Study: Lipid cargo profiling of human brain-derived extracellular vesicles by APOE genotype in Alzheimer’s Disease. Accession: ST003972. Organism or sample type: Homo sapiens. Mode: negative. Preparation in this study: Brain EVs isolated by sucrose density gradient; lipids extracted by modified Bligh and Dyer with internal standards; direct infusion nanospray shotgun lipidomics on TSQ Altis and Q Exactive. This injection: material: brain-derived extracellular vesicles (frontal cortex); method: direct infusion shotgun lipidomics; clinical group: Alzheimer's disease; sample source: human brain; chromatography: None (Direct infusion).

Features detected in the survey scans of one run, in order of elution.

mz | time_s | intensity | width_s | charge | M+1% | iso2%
686.270 | 14 | 1.2e5 | 38 | - | - | -
802.943 | 14 | 1.1e5 | 3 | - | - | -
899.530 | 14 | 1.0e5 | 6 | - | - | -
816.938 | 14 | 1.0e5 | 4 | - | - | -
968.947 | 14 | 9.8e4 | 5 | - | - | -
873.679 | 14 | 1.8e5 | 35 | - | - | -
877.629 | 14 | 1.8e5 | 34 | - | - | -
681.579 | 14 | 1.5e5 | 19 | - | - | -
658.572 | 14 | 1.4e5 | 22 | - | - | -
881.520 | 14 | 1.3e5 | 48 | - | - | -
714.302 | 15 | 1.5e5 | 5 | - | - | -
930.635 | 15 | 1.5e5 | 18 | - | - | -
793.439 | 15 | 1.4e5 | 7 | - | - | -
740.538 | 15 | 1.3e5 | 36 | - | - | -
725.477 | 15 | 1.1e5 | 8 | - | - | -
765.527 | 15 | 1.1e5 | 12 | - | - | -
863.612 | 15 | 1.1e5 | 4 | - | - | -
720.860 | 15 | 1.1e5 | 7 | - | - | -
827.520 | 15 | 9.7e4 | 10 | - | - | -
832.645 | 15 | 9.3e4 | 4 | - | - | -
752.501 | 15 | 1.4e5 | 47 | - | - | -
708.948 | 16 | 1.3e5 | 10 | - | - | -
784.507 | 16 | 1.1e5 | 7 | - | - | -
949.530 | 16 | 1.1e5 | 23 | - | - | -
932.523 | 16 | 1.7e5 | 43 | - | - | -
917.541 | 16 | 1.3e5 | 54 | - | - | -
778.517 | 17 | 1.6e5 | 47 | - | - | -
892.535 | 17 | 1.4e5 | 48 | - | - | -
558.955 | 17 | 1.2e5 | 14 | - | - | -
762.506 | 17 | 1.1e5 | 19 | - | - | -
858.549 | 17 | 1.1e5 | 12 | - | - | -
911.567 | 17 | 1.5e5 | 69 | - | - | -
850.666 | 17 | 1.5e5 | 16 | 1 | 58 | -
786.948 | 17 | 1.2e5 | 22 | - | - | -
691.945 | 17 | 1.2e5 | 23 | - | - | -
723.498 | 17 | 1.1e5 | 22 | - | - | -
791.941 | 17 | 1.0e5 | 5 | - | - | -
886.944 | 18 | 9.4e4 | 3 | - | - | -
837.584 | 18 | 9.1e4 | 5 | - | - | -
986.917 | 18 | 1.1e5 | 18 | - | - | -
556.318 | 18 | 9.7e4 | 5 | - | - | -
760.949 | 18 | 8.6e4 | 7 | - | - | -
636.352 | 19 | 9.9e4 | 4 | - | - | -
808.511 | 19 | 8.8e4 | 8 | - | - | -
990.926 | 19 | 1.4e5 | 28 | - | - | -
736.487 | 19 | 1.3e5 | 37 | - | - | -
950.924 | 19 | 1.1e5 | 23 | - | - | -
862.609 | 20 | 1.7e5 | 43 | - | - | -
780.569 | 20 | 1.6e5 | 24 | - | - | -
708.438 | 20 | 1.3e5 | 38 | - | - | -
859.431 | 20 | 1.1e5 | 5 | - | - | -
796.515 | 20 | 1.1e5 | 14 | - | - | -
699.479 | 20 | 1.0e5 | 4 | - | - | -
852.939 | 20 | 9.6e4 | 8 | - | - | -
866.659 | 20 | 9.0e4 | 2 | - | - | -
587.347 | 20 | 8.9e4 | 4 | - | - | -
850.648 | 20 | 1.6e5 | 30 | - | - | -
843.435 | 20 | 1.3e5 | 9 | - | - | -
934.539 | 20 | 1.3e5 | 44 | - | - | -
859.532 | 20 | 1.2e5 | 3 | - | - | -
600.946 | 20 | 1.1e5 | 4 | - | - | -
822.562 | 21 | 1.6e5 | 43 | - | - | -
833.554 | 21 | 1.2e5 | 43 | - | - | -
834.565 | 21 | 1.1e5 | 29 | - | - | -
725.477 | 21 | 1.1e5 | 13 | - | - | -
784.508 | 21 | 9.9e4 | 26 | - | - | -
889.582 | 21 | 9.4e4 | 17 | - | - | -
652.953 | 21 | 9.2e4 | 5 | - | - | -
600.957 | 21 | 1.4e5 | 13 | - | - | -
641.948 | 21 | 1.2e5 | 6 | - | - | -
824.942 | 21 | 9.4e4 | 7 | - | - | -
859.934 | 22 | 1.4e5 | 7 | - | - | -
775.533 | 22 | 1.3e5 | 40 | - | - | -
941.923 | 22 | 1.3e5 | 29 | - | - | -
694.475 | 22 | 9.9e4 | 9 | - | - | -
751.529 | 22 | 9.6e4 | 12 | - | - | -
769.519 | 22 | 8.3e4 | 3 | - | - | -
585.453 | 22 | 1.2e5 | 17 | - | - | -
794.952 | 22 | 1.1e5 | 6 | - | - | -
596.357 | 22 | 1.1e5 | 16 | - | - | -
770.954 | 22 | 9.4e4 | 6 | - | - | -
933.924 | 23 | 1.3e5 | 14 | - | - | -
718.443 | 23 | 1.2e5 | 7 | - | - | -
768.958 | 23 | 1.0e5 | 8 | - | - | -
575.947 | 23 | 9.7e4 | 4 | - | - | -
627.476 | 23 | 8.9e4 | 12 | - | - | -
736.989 | 25 | 1.3e5 | 33 | - | - | -
760.443 | 25 | 1.0e5 | 11 | - | - | -
718.960 | 25 | 8.7e4 | 5 | - | - | -
860.537 | 25 | 7.9e4 | 3 | - | - | -
832.644 | 25 | 1.1e5 | 15 | - | - | -
826.490 | 25 | 1.0e5 | 8 | - | - | -
635.450 | 25 | 1.0e5 | 19 | - | - | -
833.930 | 26 | 9.5e4 | 3 | - | - | -
742.497 | 26 | 1.3e5 | 58 | - | - | -
807.503 | 27 | 9.9e4 | 11 | - | - | -
550.958 | 27 | 8.5e4 | 5 | - | - | -
699.479 | 27 | 8.4e4 | 4 | - | - | -
668.964 | 27 | 8.4e4 | 4 | - | - | -
959.424 | 27 | 8.0e4 | 4 | - | - | -
758.937 | 28 | 1.6e5 | 35 | - | - | -
930.636 | 28 | 1.2e5 | 10 | - | - | -
949.566 | 28 | 9.7e4 | 10 | - | - | -
943.804 | 28 | 9.0e4 | 11 | - | - | -
757.503 | 28 | 8.1e4 | 4 | - | - | -
863.612 | 28 | 7.7e4 | 6 | - | - | -
602.955 | 28 | 7.0e4 | 4 | - | - | -
850.666 | 28 | 1.3e5 | 42 | - | - | -
822.528 | 29 | 1.2e5 | 24 | - | - | -
685.448 | 29 | 9.5e4 | 4 | - | - | -
917.928 | 29 | 8.3e4 | 5 | - | - | -
700.485 | 29 | 8.1e4 | 4 | - | - | -
600.533 | 29 | 7.9e4 | 8 | - | - | -
851.659 | 29 | 7.1e4 | 5 | - | - | -
748.501 | 29 | 1.2e5 | 12 | - | - | -
752.561 | 29 | 1.1e5 | 3 | - | - | -
658.239 | 29 | 9.5e4 | 7 | - | - | -
899.531 | 29 | 7.8e4 | 3 | - | - | -
900.527 | 29 | 7.7e4 | 4 | - | - | -
567.436 | 29 | 6.7e4 | 6 | - | - | -
808.511 | 30 | 1.1e5 | 4 | - | - | -
711.981 | 31 | 1.0e5 | 6 | - | - | -
593.451 | 33 | 1.3e5 | 34 | - | - | -
715.004 | 33 | 9.5e4 | 5 | - | - | -
820.514 | 33 | 9.1e4 | 10 | - | - | -
847.553 | 33 | 1.7e5 | 48 | - | - | -
799.566 | 33 | 1.3e5 | 4 | - | - | -
681.579 | 33 | 1.2e5 | 55 | - | - | -
859.526 | 33 | 1.2e5 | 5 | - | - | -
741.943 | 33 | 1.1e5 | 39 | - | - | -
636.957 | 33 | 1.1e5 | 12 | - | - | -
922.657 | 33 | 1.0e5 | 46 | - | - | -
757.503 | 33 | 1.0e5 | 12 | - | - | -
844.948 | 33 | 8.5e4 | 6 | - | - | -
652.952 | 33 | 8.4e4 | 9 | - | - | -
894.945 | 33 | 8.1e4 | 10 | - | - | -
636.352 | 33 | 8.1e4 | 5 | - | - | -
870.949 | 33 | 8.0e4 | 12 | - | - | -
668.964 | 33 | 7.4e4 | 4 | - | - | -
918.544 | 33 | 7.1e4 | 2 | - | - | -
798.563 | 34 | 1.3e5 | 13 | - | - | -
841.935 | 34 | 1.3e5 | 6 | - | - | -
826.490 | 34 | 1.0e5 | 9 | - | - | -
641.947 | 34 | 8.7e4 | 6 | - | - | -
769.503 | 34 | 8.7e4 | 7 | - | - | -
865.503 | 34 | 8.7e4 | 4 | - | - | -
868.952 | 34 | 8.2e4 | 9 | - | - | -
874.938 | 34 | 8.1e4 | 5 | - | - | -
837.584 | 34 | 7.6e4 | 4 | - | - | -
902.549 | 34 | 7.6e4 | 8 | - | - | -
833.931 | 35 | 1.1e5 | 16 | - | - | -
686.604 | 35 | 1.0e5 | 17 | - | - | -
596.357 | 35 | 9.2e4 | 9 | - | - | -
685.447 | 35 | 1.0e5 | 16 | - | - | -
891.930 | 35 | 9.7e4 | 18 | - | - | -
723.517 | 35 | 9.4e4 | 7 | - | - | -
926.428 | 35 | 8.3e4 | 4 | - | - | -
886.511 | 35 | 7.5e4 | 5 | - | - | -
600.946 | 36 | 9.0e4 | 19 | - | - | -
577.456 | 36 | 8.8e4 | 8 | - | - | -
876.432 | 36 | 1.0e5 | 6 | - | - | -
856.931 | 36 | 8.3e4 | 18 | - | - | -
670.959 | 36 | 7.1e4 | 8 | - | - | -
956.924 | 36 | 6.8e4 | 4 | - | - | -
933.924 | 37 | 1.5e5 | 5 | - | - | -
859.533 | 37 | 1.3e5 | 22 | - | - | -
859.934 | 37 | 1.3e5 | 19 | - | - | -
890.933 | 37 | 1.3e5 | 29 | - | - | -
710.623 | 37 | 1.1e5 | 53 | - | - | -
810.945 | 37 | 1.1e5 | 15 | - | - | -
843.435 | 37 | 1.0e5 | 27 | - | - | -
643.555 | 37 | 1.0e5 | 10 | - | - | -
746.513 | 37 | 9.9e4 | 14 | - | - | -
774.945 | 37 | 9.7e4 | 6 | - | - | -
754.538 | 37 | 9.7e4 | 37 | - | - | -
736.952 | 37 | 9.3e4 | 5 | - | - | -
733.939 | 37 | 9.1e4 | 10 | - | - | -
760.443 | 37 | 8.8e4 | 11 | - | - | -
658.239 | 37 | 8.6e4 | 7 | - | - | -
768.440 | 37 | 8.4e4 | 9 | - | - | -
888.937 | 37 | 8.4e4 | 13 | - | - | -
558.955 | 37 | 1.3e5 | 18 | - | - | -
625.956 | 37 | 1.0e5 | 7 | - | - | -
851.639 | 37 | 9.0e4 | 3 | - | - | -
899.530 | 37 | 7.1e4 | 13 | - | - | -
783.934 | 38 | 1.3e5 | 9 | - | - | -
726.440 | 38 | 9.3e4 | 17 | - | - | -
575.947 | 38 | 1.3e5 | 32 | - | - | -
793.438 | 38 | 1.2e5 | 6 | - | - | -
691.945 | 38 | 1.2e5 | 18 | - | - | -
718.443 | 38 | 9.1e4 | 7 | - | - | -
708.947 | 38 | 8.3e4 | 10 | - | - | -
700.485 | 38 | 7.8e4 | 4 | - | - | -
824.663 | 38 | 7.7e4 | 4 | - | - | -
701.946 | 39 | 7.6e4 | 4 | - | - | -
868.952 | 39 | 7.8e4 | 4 | - | - | -
826.435 | 40 | 1.0e5 | 13 | - | - | -
583.954 | 40 | 9.5e4 | 8 | - | - | -
968.946 | 40 | 7.2e4 | 5 | - | - | -
699.479 | 40 | 1.0e5 | 12 | - | - | -
